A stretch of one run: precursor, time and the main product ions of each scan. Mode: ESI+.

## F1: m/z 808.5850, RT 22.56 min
strong (>30%): 526.142 749.303 522.259 504.250 748.071 625.054 524.190
medium (5-30%): 478.254 544.269 578.311 570.505 625.576 620.492 748.744

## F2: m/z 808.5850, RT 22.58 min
strong (>30%): 526.156 749.163 748.088 504.325 522.323
medium (5-30%): 570.091 552.196 544.312 506.370 524.275 625.057 789.376 790.446 625.560

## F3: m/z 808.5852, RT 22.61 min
strong (>30%): 522.317 748.146 749.149 526.343 504.154 478.237
medium (5-30%): 544.263 524.236 552.474 570.332 525.607 789.128 747.195 630.344

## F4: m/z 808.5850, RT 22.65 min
strong (>30%): 749.172 522.280 748.165 504.216 524.200 625.053 526.019
medium (5-30%): 506.256 478.316 544.237 624.375 526.678 552.202 747.335

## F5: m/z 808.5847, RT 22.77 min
strong (>30%): 749.233 524.266 748.157 522.201 526.204
medium (5-30%): 504.241 478.277 625.442 552.293 744.927 544.078 786.707 577.569 624.421

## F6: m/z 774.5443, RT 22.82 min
strong (>30%): 390.094
medium (5-30%): 385.070 756.196 292.248

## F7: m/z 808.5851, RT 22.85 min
strong (>30%): 748.352 522.233 526.381 749.360 524.141 504.289
medium (5-30%): 625.092 552.037 796.598 506.085 758.548 624.441 625.650 552.680

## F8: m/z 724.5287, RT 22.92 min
strong (>30%): 364.222 390.085
medium (5-30%): 361.219 705.966 266.283 335.152 362.153 583.421 292.127 582.863
weak (<5%): 706.472 336.338 389.201

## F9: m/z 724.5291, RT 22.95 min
strong (>30%): 364.086 390.110
medium (5-30%): 361.113 266.227 706.354 362.169 336.086 292.252
weak (<5%): 583.129 335.105 388.239 596.725 452.034

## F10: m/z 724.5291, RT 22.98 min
strong (>30%): 364.126 390.115 361.154
medium (5-30%): 583.288 706.368 266.183 335.055 362.195
weak (<5%): 292.235 336.091 708.633

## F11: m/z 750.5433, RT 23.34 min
strong (>30%): 390.116
medium (5-30%): 361.109 609.145 732.171 292.203
weak (<5%): 269.103

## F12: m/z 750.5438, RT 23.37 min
strong (>30%): 390.111
medium (5-30%): 361.087 609.206 732.210 292.232
weak (<5%): 364.184

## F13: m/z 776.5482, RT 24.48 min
strong (>30%): 390.088 591.271 387.116
medium (5-30%): 758.210 292.158 416.100
weak (<5%): 635.125

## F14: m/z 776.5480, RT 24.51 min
strong (>30%): 390.134 591.291 387.126
medium (5-30%): 758.262 292.194 416.150 635.171
weak (<5%): 388.149

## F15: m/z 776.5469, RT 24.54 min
strong (>30%): 390.120 591.296
medium (5-30%): 387.088 758.243 292.182 416.154 635.133
weak (<5%): 388.087

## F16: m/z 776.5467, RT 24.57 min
strong (>30%): 591.282 390.111
medium (5-30%): 387.158 758.214 292.199 416.101 635.209
weak (<5%): 591.866 388.138

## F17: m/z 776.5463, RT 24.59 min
strong (>30%): 591.272 390.115
medium (5-30%): 387.144 416.152 758.343 292.262
weak (<5%): 635.336 388.141 364.263

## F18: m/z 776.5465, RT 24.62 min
strong (>30%): 390.081 591.273 387.136
medium (5-30%): 758.187 292.221 416.238 635.249
weak (<5%): 390.658 364.227 388.142 510.187 361.293

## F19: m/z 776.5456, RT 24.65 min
strong (>30%): 390.108 591.233 387.188
medium (5-30%): 416.124 758.263 292.258 635.360
weak (<5%): 364.226 733.182 418.156 388.035 236.992 591.925

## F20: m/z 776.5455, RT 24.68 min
strong (>30%): 591.380 390.182
medium (5-30%): 416.247 364.076 758.357 717.505 392.408 387.157 507.584 652.896 417.962 767.386 635.375 621.294

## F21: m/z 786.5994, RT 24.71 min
strong (>30%): 504.260 522.254
medium (5-30%): 644.604 726.144 478.503 768.960 507.300 645.478 603.419 686.585
weak (<5%): 528.428 476.100 766.680 601.203

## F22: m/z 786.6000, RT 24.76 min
strong (>30%): 504.199 522.162
medium (5-30%): 603.193
weak (<5%): 445.225 601.297 727.185 550.409 314.099 470.391 725.513 497.083 529.379

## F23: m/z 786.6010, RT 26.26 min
strong (>30%): 504.172 522.086
medium (5-30%): 603.192 548.151 478.030 529.973 524.117 502.318 506.352 501.767 505.400
weak (<5%): 227.150 421.755 520.116

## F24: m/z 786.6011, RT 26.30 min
strong (>30%): 504.139 522.166 478.397
medium (5-30%): 603.427 524.305 548.276 502.115 530.355 520.266 505.988 445.207 645.023
weak (<5%): 504.837 377.228

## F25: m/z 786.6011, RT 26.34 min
strong (>30%): 504.197 522.092
medium (5-30%): 502.177 603.298 524.102 478.204 548.080
weak (<5%): 522.707 550.383 530.051 531.961 505.952 726.265 602.704

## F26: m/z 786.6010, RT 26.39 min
strong (>30%): 504.210 522.124 530.165 603.270
medium (5-30%): 502.223 478.048 524.210 506.338 532.450 548.171 550.501 496.364
weak (<5%): 445.170 494.114

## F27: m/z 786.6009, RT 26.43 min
strong (>30%): 504.209 522.124 502.137 524.208
medium (5-30%): 603.249 478.174 548.128 530.300 506.171
weak (<5%): 496.213 645.054 445.259 550.200 308.988

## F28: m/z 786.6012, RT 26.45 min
strong (>30%): 504.164 522.121
medium (5-30%): 502.165 478.120 603.467 530.261 524.032 506.321 548.249 504.687 293.093 476.264 445.177
weak (<5%): 591.854

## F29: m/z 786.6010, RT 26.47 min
strong (>30%): 504.219 522.173
medium (5-30%): 530.370 502.155 524.241 603.355 478.171 506.313 476.497 496.000
weak (<5%): 548.320 519.976 521.191 475.902

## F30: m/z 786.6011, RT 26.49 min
strong (>30%): 504.171 522.033 502.166
medium (5-30%): 506.273 547.992 524.085 530.289 478.242 603.168 769.334
weak (<5%): 644.629 496.038 522.599 678.161

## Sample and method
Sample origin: Homo sapiens
Preparation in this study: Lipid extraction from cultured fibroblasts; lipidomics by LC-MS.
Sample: genotype: PEX11 knockdown; treatment: human cytomegalovirus infection; material: fibroblast cells
Dataset: MetaboLights MTBLS652 - GNPS Infection-Induced Peroxisome Biogenesis Is a Metabolic Strategy for Herpesvirus Replication
Tags: GNPS Metabolomics MetaboLights
